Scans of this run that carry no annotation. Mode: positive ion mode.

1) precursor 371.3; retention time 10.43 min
m/z 95.1 : 3; 166.9 : 3; 184.1 : 4; 201.7 : 3; 212.9 : 2; 268.2 : 7; 274.1 : 2; 369.3 : 11; 371.3 : 100; 371.3 : 3

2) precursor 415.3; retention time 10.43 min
m/z 133.2 : 3; 147.0 : 3; 177.0 : 3; 228.1 : 12; 229.1 : 4; 263.2 : 3; 268.2 : 6; 268.3 : 3; 413.3 : 25; 415.3 : 100

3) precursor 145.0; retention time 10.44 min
m/z 96.4 : 4; 104.0 : 65; 105.9 : 28; 121.9 : 6; 122.0 : 100; 123.0 : 7; 124.0 : 47; 132.0 : 87; 134.0 : 24

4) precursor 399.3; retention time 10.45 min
m/z 116.0 : 8; 118.0 : 6; 120.0 : 4; 132.0 : 4; 227.9 : 3; 296.3 : 12; 340.3 : 8; 353.9 : 4; 394.0 : 4; 399.3 : 100

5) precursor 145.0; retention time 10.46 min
m/z 48.3 : 5; 104.0 : 66; 105.9 : 26; 116.2 : 4; 122.0 : 100; 123.0 : 6; 124.0 : 42; 132.0 : 75; 133.0 : 5; 134.0 : 30

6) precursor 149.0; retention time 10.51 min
m/z 72.4 : 8; 84.2 : 7; 92.9 : 7; 105.9 : 66; 107.0 : 7; 124.0 : 100; 125.0 : 7; 134.0 : 90; 135.9 : 8; 149.1 : 8

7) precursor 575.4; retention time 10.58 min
m/z 133.1 : 6; 177.1 : 8; 301.1 : 4; 368.1 : 4; 431.2 : 5; 572.3 : 6; 572.8 : 6; 573.3 : 6; 573.4 : 37; 575.4 : 100

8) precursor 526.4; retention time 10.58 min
m/z 133.1 : 100; 177.1 : 50; 327.2 : 40; 523.3 : 49; 523.4 : 28; 523.9 : 38; 524.3 : 33; 524.8 : 28; 526.3 : 23; 526.4 : 59

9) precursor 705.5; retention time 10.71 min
m/z 117.1 : 2; 124.1 : 2; 141.2 : 1; 166.1 : 1; 177.1 : 2; 702.4 : 1; 702.8 : 1; 703.4 : 1; 703.5 : 2; 705.5 : 100

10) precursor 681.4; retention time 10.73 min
m/z 102.1 : 3; 133.1 : 4; 166.1 : 4; 177.1 : 5; 678.4 : 14; 678.9 : 8; 679.4 : 16; 679.7 : 8; 679.9 : 4; 681.4 : 100

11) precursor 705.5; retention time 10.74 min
m/z 102.1 : 7; 103.1 : 6; 117.1 : 7; 141.2 : 6; 177.1 : 14; 214.1 : 10; 702.4 : 14; 703.5 : 13; 703.5 : 6; 705.5 : 100

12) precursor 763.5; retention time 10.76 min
m/z 133.1 : 2; 141.2 : 1; 173.1 : 1; 317.2 : 1; 417.2 : 1; 760.5 : 2; 761.1 : 2; 761.5 : 2; 763.1 : 1; 763.5 : 100

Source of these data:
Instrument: maXis
Run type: blank
Method: aqueous extract, maXis
Data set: Human dataset
Tags: Human, Gastrointestinal tract
